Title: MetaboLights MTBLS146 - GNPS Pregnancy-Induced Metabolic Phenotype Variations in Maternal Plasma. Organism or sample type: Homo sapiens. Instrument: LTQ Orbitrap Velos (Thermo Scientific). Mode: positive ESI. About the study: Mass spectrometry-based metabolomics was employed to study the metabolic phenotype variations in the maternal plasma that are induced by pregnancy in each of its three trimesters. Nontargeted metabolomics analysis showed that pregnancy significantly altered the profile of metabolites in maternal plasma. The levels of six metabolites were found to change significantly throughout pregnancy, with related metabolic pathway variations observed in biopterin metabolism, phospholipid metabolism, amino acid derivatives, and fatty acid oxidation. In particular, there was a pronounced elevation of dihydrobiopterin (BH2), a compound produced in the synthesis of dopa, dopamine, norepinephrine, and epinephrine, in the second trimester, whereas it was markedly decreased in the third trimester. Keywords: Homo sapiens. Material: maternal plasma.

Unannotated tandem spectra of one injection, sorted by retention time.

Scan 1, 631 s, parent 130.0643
84.0953:1.000
85.0650:0.139
87.0173:0.466
101.1190:0.088
102.1048:0.252
103.0688:0.063
113.1502:0.157

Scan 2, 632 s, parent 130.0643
84.0588:0.859
86.1027:0.201
87.0889:1.000
98.1349:0.125
101.1309:0.053
103.1398:0.057

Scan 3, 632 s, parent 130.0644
84.0768:1.000
85.0659:0.124
86.0325:0.207
86.9884:0.919
88.1155:0.175
98.0745:0.176
99.0080:0.149
102.1289:0.311
112.1287:0.297
113.0568:0.247

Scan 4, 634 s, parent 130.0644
74.0466:0.174
85.0965:0.178
86.1046:0.236
87.0734:1.000
91.1263:0.090
98.9900:0.160
101.0909:0.115
103.0956:0.097
112.1434:0.318
113.1292:0.258

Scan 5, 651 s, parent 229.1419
129.1033:0.331
141.1218:0.056
147.0808:0.458
169.1231:0.081
183.1898:0.045
187.1234:0.119
193.1382:0.085
197.1242:0.071
201.2047:0.068
211.1557:1.000

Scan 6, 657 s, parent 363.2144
121.1187:0.109
267.2797:0.287
269.2460:0.147
279.2464:0.080
281.2625:0.157
291.2624:0.168
297.2874:0.225
309.3016:0.607
327.3018:1.000
345.3203:0.564

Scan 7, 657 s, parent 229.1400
129.0393:0.416
147.0112:0.424
183.1103:0.044
187.1301:0.095
193.1352:0.134
197.1519:0.100
201.1291:0.091
202.0857:0.045
211.1250:1.000
212.1135:0.074

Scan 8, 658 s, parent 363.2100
121.0999:0.102
251.2161:0.085
267.2139:0.263
269.2053:0.153
281.2127:0.154
291.2433:0.176
297.2244:0.215
309.2551:0.588
327.2710:1.000
345.2470:0.562

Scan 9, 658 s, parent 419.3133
127.0856:0.336
149.0220:0.173
275.1351:1.000
293.1797:0.310
387.2519:0.059
391.1588:0.090
401.3373:0.184
402.3117:0.060

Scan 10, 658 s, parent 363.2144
121.1374:0.105
267.2716:0.274
269.2776:0.141
281.2580:0.169
291.3083:0.159
297.2797:0.189
309.2797:0.595
327.3128:1.000
345.2908:0.596
363.2183:0.094

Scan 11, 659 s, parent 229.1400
111.1018:0.077
129.0327:0.294
147.0414:0.380
173.0336:0.050
183.1025:0.044
187.0786:0.089
193.0642:0.102
197.1630:0.068
201.0960:0.068
211.1477:1.000

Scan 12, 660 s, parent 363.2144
121.1114:0.104
251.2477:0.093
267.2326:0.255
269.2384:0.141
281.2530:0.154
291.2568:0.173
297.2813:0.225
309.2629:0.580
327.3100:1.000
345.3266:0.563
